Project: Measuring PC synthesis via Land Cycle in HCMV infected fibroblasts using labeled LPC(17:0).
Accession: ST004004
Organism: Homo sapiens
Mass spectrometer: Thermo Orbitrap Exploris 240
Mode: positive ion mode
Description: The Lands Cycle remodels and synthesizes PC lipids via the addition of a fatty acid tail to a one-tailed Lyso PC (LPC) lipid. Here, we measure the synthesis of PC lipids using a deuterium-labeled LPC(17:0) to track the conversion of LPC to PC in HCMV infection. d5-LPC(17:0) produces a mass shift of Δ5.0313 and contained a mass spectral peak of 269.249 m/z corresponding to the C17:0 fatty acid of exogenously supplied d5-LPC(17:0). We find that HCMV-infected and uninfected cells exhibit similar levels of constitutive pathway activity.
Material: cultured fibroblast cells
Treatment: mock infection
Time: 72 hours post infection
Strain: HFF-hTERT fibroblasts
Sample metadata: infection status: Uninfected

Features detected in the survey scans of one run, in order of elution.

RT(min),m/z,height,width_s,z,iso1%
13.34,929.7924,7.7e4,4,1,64
13.34,447.1561,6.5e4,89,-,-
13.34,482.4284,5.4e4,49,-,-
13.36,913.8180,3.7e5,5,1,64
13.36,996.8732,2.8e5,6,1,72
13.36,950.9100,1.9e5,5,1,56
13.36,1081.9712,1.2e5,7,1,53
13.36,972.8944,9.8e4,13,-,-
13.36,1001.8281,5.9e4,9,-,-
13.36,1380.1462,5.5e4,13,1,79
13.40,946.8574,1.7e5,7,1,66
13.40,826.7426,1.1e5,5,1,82
13.40,1030.9513,8.4e4,7,1,78
13.41,1018.9724,5.5e5,5,1,85
13.41,939.8339,1.9e5,6,1,69
13.41,1004.9565,1.1e5,5,-,-
13.41,976.9254,9.7e4,6,1,68
13.41,908.8419,8.0e4,5,1,54
13.41,1091.8057,8.0e4,3,2,178
13.43,1005.9602,1.2e5,6,-,-
13.43,1010.9096,5.7e4,16,1,82
13.45,738.7117,1.7e5,5,1,56
13.45,822.8055,1.5e5,5,1,63
13.47,743.6671,1.7e5,5,1,69
13.47,858.8047,5.9e4,4,-,-
13.47,412.1885,5.7e4,36,-,-
13.48,1044.9882,5.1e5,7,1,66
13.48,797.6563,2.5e5,5,1,65
13.48,846.8051,2.3e5,5,1,78
13.48,818.7739,1.9e5,5,1,56
13.48,965.8497,1.9e5,7,1,72
13.48,803.7378,1.3e5,5,1,69
13.48,1030.9725,9.9e4,7,1,86
13.48,934.8572,7.3e4,4,-,-
13.48,1002.9410,5.8e4,6,1,74
13.48,832.7896,5.7e4,4,-,-
13.54,986.9101,4.8e5,14,-,-
13.54,1071.0042,1.7e5,8,1,81
13.54,922.8782,6.3e4,9,1,66
13.54,848.8200,6.3e4,5,1,78
13.55,866.8526,1.1e5,4,-,-
13.55,764.7275,7.8e4,7,1,47
13.55,950.9464,7.8e4,5,1,74
13.55,991.8651,7.7e4,7,1,67
13.56,896.8415,4.1e5,4,1,68
13.56,980.9356,1.9e5,6,1,74
13.56,1129.3146,1.2e5,4,2,102
13.58,775.7892,1.1e5,4,1,51
13.58,802.7427,9.4e4,7,-,-
13.59,972.8731,1.7e5,11,1,72
13.59,876.9093,1.1e5,6,1,69
13.59,1056.9670,1.0e5,11,1,89
13.59,977.8288,5.9e4,8,-,-
13.60,948.8943,1.2e5,7,1,60
13.60,892.8678,6.0e4,6,1,61
13.62,927.8123,3.9e5,4,1,66
13.62,623.5758,1.6e5,8,1,59
13.63,1006.9513,7.8e5,4,1,67
13.63,731.6671,3.1e5,4,1,55
13.63,810.8055,2.4e5,4,1,73
13.63,992.9353,1.5e5,4,1,78
13.63,964.9037,1.0e5,4,1,86
13.63,1059.0039,6.2e4,7,1,70
13.63,1082.9826,5.6e4,10,-,-
13.65,1401.2090,1.6e5,24,1,99
13.65,726.7116,1.5e5,4,1,61
13.65,1485.3022,6.6e4,16,1,89
13.65,1406.1640,5.6e4,16,1,87
13.66,760.5841,4.4e5,3,1,46
13.66,788.6160,2.1e5,3,-,-
13.66,974.9098,1.3e5,8,1,67
13.66,732.5531,5.8e4,17,-,-
13.67,649.5915,1.2e5,7,1,55
13.67,990.9561,7.9e4,3,1,56
13.69,822.8052,5.4e5,5,1,65
13.69,773.6563,4.9e5,5,1,60
13.69,1032.9669,4.8e5,6,1,73
13.69,794.7739,4.4e5,5,1,58
13.69,1492.3773,3.9e5,4,1,118
13.69,779.7372,2.8e5,4,1,54
13.69,953.8283,2.2e5,5,1,61
13.69,1487.4219,1.9e5,3,1,127
13.69,808.7895,1.5e5,5,1,57
13.69,834.8052,1.3e5,5,1,65
13.69,998.8888,1.3e5,8,1,65
13.69,825.6698,1.2e5,5,1,58
13.69,990.9195,8.6e4,3,-,-
13.69,1147.9592,8.2e4,4,1,100
13.69,766.7430,7.8e4,3,-,-
13.70,1018.9510,1.1e5,5,1,71
13.70,828.7581,7.6e4,3,-,-
13.70,1405.2306,5.9e4,16,-,-
13.70,1083.9860,5.5e4,9,-,-
13.71,1165.8244,6.4e4,3,2,151
13.73,1024.9043,6.8e4,8,-,-
13.74,936.8939,3.3e5,5,1,66
13.74,1020.9881,2.3e5,5,1,71
13.74,1012.9238,9.8e4,11,-,-
13.74,942.8502,7.1e4,5,1,67
13.74,941.8502,6.5e4,4,-,-
13.76,862.8363,7.2e5,6,1,66
13.76,799.6721,1.1e5,6,1,48
13.76,805.7535,5.6e4,5,-,-
13.77,778.7427,8.0e5,6,1,58
13.77,962.9101,6.5e5,7,1,65
13.77,783.6981,5.7e5,6,1,54
13.77,1047.0037,3.9e5,7,1,66
13.77,848.8207,1.4e5,4,1,69
13.77,820.7895,1.2e5,4,1,51
13.77,1058.9825,9.5e4,7,1,52
13.77,1032.9885,8.5e4,6,1,78
13.78,967.8659,1.4e5,6,1,70
13.78,974.8885,1.3e5,8,1,84
13.78,1004.9564,6.2e4,5,-,-
13.81,854.7735,1.3e5,4,1,52
13.81,882.7588,6.8e4,89,-,-
13.81,859.7291,6.1e4,3,1,58
13.81,936.8728,6.0e4,7,1,83
13.84,988.9257,5.0e5,7,1,83
13.84,1073.0201,3.4e5,6,1,85
13.84,1059.0044,7.6e4,6,1,69
13.84,1030.9730,5.7e4,8,-,-
13.85,993.8807,1.3e5,6,1,73
13.85,299.0616,5.5e4,192,-,-
13.86,1202.8341,7.9e4,3,2,136
13.88,759.6985,7.6e4,4,1,74
13.88,888.8517,6.4e4,4,-,-
13.89,771.6981,3.2e5,5,1,60
13.89,766.7427,3.2e5,5,1,51
13.89,850.8363,2.9e5,5,1,64
13.89,804.7583,9.9e4,5,1,73
13.89,1084.9989,6.7e4,6,1,60
13.91,1014.9412,1.3e5,7,1,66
13.91,1000.9045,1.2e5,5,1,64
13.91,1429.2402,1.0e5,21,1,84
13.91,1099.0354,6.5e4,9,-,-
13.91,809.7140,6.5e4,3,1,74
13.96,924.8726,3.2e5,4,1,70
13.96,929.8282,1.1e5,6,1,54
13.96,920.8987,9.2e4,5,1,68
13.96,925.8544,6.9e4,4,-,-
13.97,904.9405,2.7e5,5,1,64
13.97,803.8205,2.1e5,5,1,67
13.97,1008.9670,1.8e5,5,1,74
13.97,825.8023,1.3e5,5,1,55
13.97,820.8473,1.2e5,4,1,67
13.97,1004.9927,9.2e4,6,1,57
13.97,890.9247,5.7e4,3,-,-
13.97,651.6071,5.4e4,4,-,-
13.99,1431.2519,9.4e4,19,1,69
13.99,1239.8439,9.3e4,3,2,100
13.99,976.9257,7.1e4,7,1,62
14.02,950.8887,5.8e5,5,1,77
14.02,1034.9827,2.6e5,5,1,96
14.02,955.8443,1.5e5,5,1,52
14.02,1020.9676,5.8e4,4,-,-
14.03,946.9145,7.6e4,5,1,56
14.06,976.9042,1.7e5,6,1,69
14.07,838.8363,7.8e5,5,1,70
14.07,754.7427,5.9e5,5,1,52
14.07,775.6722,1.3e5,5,1,49
14.07,796.7898,9.0e4,4,1,76
14.07,484.2752,7.1e4,82,-,-
14.07,1060.9982,7.0e4,6,1,98
14.08,836.8207,1.2e5,6,1,54
14.08,1522.4241,9.8e4,3,1,110
14.10,850.8361,3.9e5,5,1,67
14.10,801.6875,3.5e5,5,1,48
14.10,823.8085,2.4e5,4,1,52
14.10,807.7689,1.8e5,4,1,56
14.10,1049.0195,1.2e5,5,1,87
14.10,862.8364,9.6e4,6,1,59
14.10,1548.4405,9.3e4,4,-,-
14.10,853.7007,6.3e4,3,1,70
14.11,822.8052,2.8e5,5,-,-
14.11,964.9257,1.8e5,7,1,89
14.13,1277.3535,1.1e5,4,2,122
14.14,425.1742,1.1e5,169,-,-
14.17,990.9411,2.8e5,7,1,84
14.17,1075.0356,1.9e5,6,1,77
14.17,995.8964,9.0e4,6,1,52
14.17,1457.2712,7.0e4,16,-,-
14.19,806.7736,6.7e4,5,-,-
14.19,890.8674,5.9e4,5,1,87
14.21,1016.9566,1.3e5,7,1,91
14.21,1101.0514,1.1e5,5,1,86
14.21,1458.2747,7.0e4,22,-,-
14.21,1002.9201,5.3e4,9,1,69
14.25,1314.3632,9.3e4,4,2,135
14.26,1459.2825,5.5e4,26,1,107
14.26,1028.9356,5.3e4,5,-,-
14.28,799.7292,1.1e5,5,1,42
14.28,773.7137,5.4e4,6,-,-
14.29,878.8672,8.8e4,7,1,53
14.29,852.8520,6.3e4,3,-,-
14.29,787.7294,5.4e4,4,-,-
14.32,794.7739,9.4e4,6,1,48
14.33,848.8780,1.1e5,3,1,52
14.33,853.8332,1.0e5,4,1,59
14.33,948.9304,5.6e4,4,1,86
14.34,932.9716,1.8e5,5,1,71
14.34,831.8517,1.5e5,5,1,57
14.34,952.9043,6.9e4,5,1,68
14.34,349.2588,5.7e4,96,-,-
14.37,1351.3724,1.2e5,4,2,125
14.39,978.9198,6.3e4,4,-,-
14.40,979.9231,7.7e4,6,-,-
14.44,1004.9355,6.6e4,4,1,80
14.45,209.1172,5.8e5,114,-,-
14.45,1281.0521,4.1e5,4,1,96
14.45,1365.1462,1.7e5,4,1,76
14.45,1286.0073,1.3e5,5,1,84
14.47,992.9565,6.0e4,6,1,88
14.48,787.7293,5.4e5,5,1,51
14.48,866.8675,5.2e5,5,1,56
14.48,369.3515,4.1e5,6,1,32
14.48,782.7740,3.8e5,5,1,60
14.48,852.8519,7.9e4,4,-,-
14.48,803.7033,6.0e4,4,1,78
14.51,808.7896,1.7e5,5,1,50
14.51,813.7451,1.2e5,5,1,67
14.51,892.8831,1.1e5,5,1,72
14.52,878.8147,8.1e4,10,-,-
14.55,546.3595,6.9e4,187,-,-
14.70,1263.1869,1.4e5,5,1,115
14.70,961.0033,1.1e5,5,1,67
14.70,1462.3998,7.5e4,4,2,144
14.70,859.8828,6.1e4,3,-,-
14.74,1006.9509,7.7e4,4,1,91
14.77,786.5998,5.5e4,27,-,-
14.78,1032.9666,1.0e5,4,1,70
14.81,1499.9090,7.5e4,3,2,130
14.81,703.5844,6.3e4,151,-,-
14.85,676.5562,6.9e4,58,-,-
14.89,1536.4202,8.3e4,3,1,105
14.91,1537.9190,8.3e4,6,2,105
14.92,878.8167,8.6e4,60,-,-
14.98,559.4931,6.4e4,115,-,-
15.00,1573.9284,6.2e4,4,2,152
15.03,904.9403,6.4e4,4,-,-
15.04,989.0344,8.9e4,5,1,88
15.04,887.9136,5.4e4,5,1,47
15.06,441.2976,8.1e4,242,-,-
15.07,1611.4364,8.7e4,4,1,110
15.07,1034.9826,6.2e4,6,1,82
15.08,1611.9373,7.2e4,3,2,133
15.14,1331.2500,3.2e5,4,1,84
15.14,1415.3436,6.7e4,5,1,118
15.14,878.7275,5.9e4,58,-,-
15.15,1337.2085,7.2e4,4,-,-
15.18,1648.9469,8.2e4,4,-,-
15.18,1650.9436,5.6e4,5,-,-
15.25,1685.4563,6.9e4,3,2,116
15.28,904.8310,7.5e4,10,-,-
15.33,209.1172,6.4e5,30,-,-
15.35,1722.4669,6.8e4,3,2,105
15.36,1017.0656,6.4e4,4,1,68
15.37,429.0887,6.4e4,25,-,-
15.37,685.4350,6.2e4,184,-,-
15.47,1797.4841,5.5e4,4,-,-
15.54,904.8319,7.7e4,47,-,-
15.54,700.2516,6.8e4,29,-,-
15.55,1399.3129,1.1e5,4,1,112
15.55,1834.4924,5.4e4,3,-,-
15.62,209.1172,6.6e5,45,-,-
15.67,760.5839,1.4e5,3,1,66
15.67,788.6158,1.3e5,7,-,-
15.82,258.2701,7.8e4,223,-,-
15.87,878.8165,8.9e4,30,-,-
16.22,665.5691,6.3e4,19,-,-
16.22,962.9100,5.9e4,8,-,-
16.24,904.8317,7.7e4,14,-,-
16.41,904.8308,7.5e4,15,-,-
16.41,626.2329,5.6e4,44,-,-
16.46,209.1172,6.3e5,18,-,-
16.47,517.4466,1.1e5,208,-,-
16.72,988.9233,5.8e4,54,-,-
16.76,472.2174,9.2e4,342,-,-
16.80,904.8310,7.9e4,20,-,-
16.81,231.0062,5.5e4,107,-,-
16.83,497.3815,1.3e5,188,-,-
16.88,483.2716,4.5e5,527,1,21
16.88,461.2897,6.0e4,81,-,-
16.95,665.3081,1.0e5,283,-,-
16.99,683.3184,1.8e5,354,-,-
16.99,631.4817,5.9e4,98,-,-
17.00,409.1621,1.6e5,443,-,-
17.00,878.8166,8.4e4,73,-,-
17.03,554.3474,7.4e4,202,-,-
17.07,904.8315,8.6e4,36,-,-
17.07,988.9222,7.9e4,24,-,-
17.07,741.6790,5.8e4,39,-,-
17.09,423.2206,5.5e4,219,-,-
17.10,431.2428,6.9e4,72,-,-
17.11,625.2358,6.4e4,308,-,-
17.14,568.2491,5.5e4,83,-,-
17.20,424.2175,1.8e5,504,-,-
17.25,471.2141,2.9e5,463,-,-
17.26,454.2281,7.2e4,174,-,-
17.32,393.2912,7.6e4,431,-,-
17.32,707.3545,7.0e4,118,-,-
17.33,773.3650,6.3e4,21,-,-
17.35,493.2584,7.8e4,58,-,-
17.36,489.2246,8.0e5,475,-,-
17.36,419.2428,2.3e5,528,-,-
17.36,499.1832,7.6e4,40,-,-
17.36,726.3688,6.8e4,160,-,-
17.36,587.4556,6.8e4,100,-,-
17.36,521.4393,5.4e4,167,-,-
17.37,392.2877,6.1e5,848,-,-
17.37,442.2280,4.0e5,434,-,-
17.37,427.1726,3.1e5,450,1,28
17.37,495.2717,5.8e4,18,-,-
17.37,548.3944,5.4e4,60,-,-
17.40,453.2247,2.1e5,470,-,-
17.41,353.2661,6.5e4,167,-,-
17.41,786.4930,6.0e4,103,-,-
17.43,718.5305,8.1e4,53,-,-
17.43,944.8630,6.0e4,70,1,72
17.44,520.3632,4.2e5,450,-,-
17.44,629.5541,2.0e5,48,-,-
17.44,740.6756,1.2e5,85,-,-
17.44,675.5076,5.4e4,49,-,-
17.44,968.8628,5.3e4,53,-,-
17.46,562.4100,2.8e5,381,-,-
17.46,657.5854,1.7e5,240,-,-
17.46,610.4099,1.3e5,211,-,-
17.46,576.4173,6.2e4,55,-,-
17.47,482.4284,5.7e4,113,-,-
17.47,462.1465,5.4e4,59,-,-
17.50,401.1845,7.4e4,117,-,-
17.52,490.2280,2.7e5,447,-,-
17.54,381.1672,6.7e5,490,-,-
17.54,478.3890,5.7e5,451,-,-
17.54,450.3577,2.6e5,520,-,-
17.54,258.2701,9.1e4,146,-,-
17.54,488.3006,7.9e4,177,-,-
17.55,878.8170,9.0e4,14,-,-
17.55,904.8310,6.1e4,10,-,-
17.57,423.2142,6.1e5,581,-,-
17.57,804.5035,5.5e4,185,-,-
17.61,400.1811,5.3e5,448,-,-
17.61,457.1363,1.1e5,132,1,30
17.61,684.3218,9.3e4,139,-,-
17.62,904.8307,6.8e4,4,-,-
17.63,212.2009,6.0e4,128,-,-
17.63,443.2313,5.8e4,28,-,-
17.65,466.1447,7.3e4,104,-,-
17.66,767.4119,6.0e4,29,-,-
17.68,988.9229,7.2e4,21,-,-
17.68,838.7844,5.8e4,137,-,-
17.69,531.2716,1.8e5,414,-,-
17.69,563.4142,9.8e4,179,-,-
17.69,904.8297,5.6e4,5,-,-
17.69,906.2578,5.4e4,289,-,-
17.70,382.1706,1.7e5,361,-,-
17.70,521.3665,1.6e5,395,-,-
17.70,517.2195,7.8e4,243,-,-
17.73,441.1883,6.6e4,72,-,-
17.74,811.7570,5.9e4,9,-,-
17.74,700.2515,5.7e4,53,-,-
17.80,377.1959,1.5e5,350,-,-
17.80,660.3528,8.2e4,127,-,-
17.81,568.3630,4.2e5,436,-,-
17.81,526.2023,1.2e5,155,1,28
17.83,484.1553,1.9e5,243,-,-
17.83,381.2975,8.8e4,30,-,-
17.83,396.3472,5.4e4,176,-,-
17.84,209.1172,8.1e5,168,-,-
17.84,768.7066,6.2e4,113,-,-
17.85,490.3890,6.1e4,137,-,-
17.85,371.3155,6.0e4,231,-,-
17.89,904.8314,7.6e4,14,-,-
17.91,479.3196,2.2e5,427,1,15
17.91,417.1439,7.6e4,287,-,-
17.91,658.4098,6.1e4,46,-,-
17.91,988.9220,5.8e4,38,-,-
17.92,493.4080,7.5e5,548,-,-
17.92,532.3631,6.9e4,20,-,-
17.98,904.8303,6.9e4,8,-,-
18.02,341.1746,5.7e4,67,-,-
18.03,661.4923,6.9e4,21,-,-
18.03,954.8470,5.7e4,30,-,-
18.05,725.3654,1.6e5,323,-,-
18.05,728.6666,1.0e5,132,-,-
18.05,678.3630,6.9e4,169,-,-
18.06,448.2693,1.3e5,374,-,-
18.06,642.3422,9.2e4,200,-,-
18.09,506.3111,5.8e4,143,-,-
18.11,574.3161,6.8e4,84,-,-
18.13,485.2725,2.3e5,469,-,-
18.13,551.3561,7.6e4,189,-,-
18.13,485.1586,6.4e4,115,-,-
18.14,395.2257,3.3e5,475,-,-
18.14,569.3664,1.6e5,401,-,-
18.17,503.3559,1.2e5,311,-,-
18.17,579.2715,7.6e4,24,-,-
18.26,484.2691,6.7e5,578,-,-
18.26,460.3057,1.8e5,374,-,-
18.26,349.2948,6.1e4,228,-,-
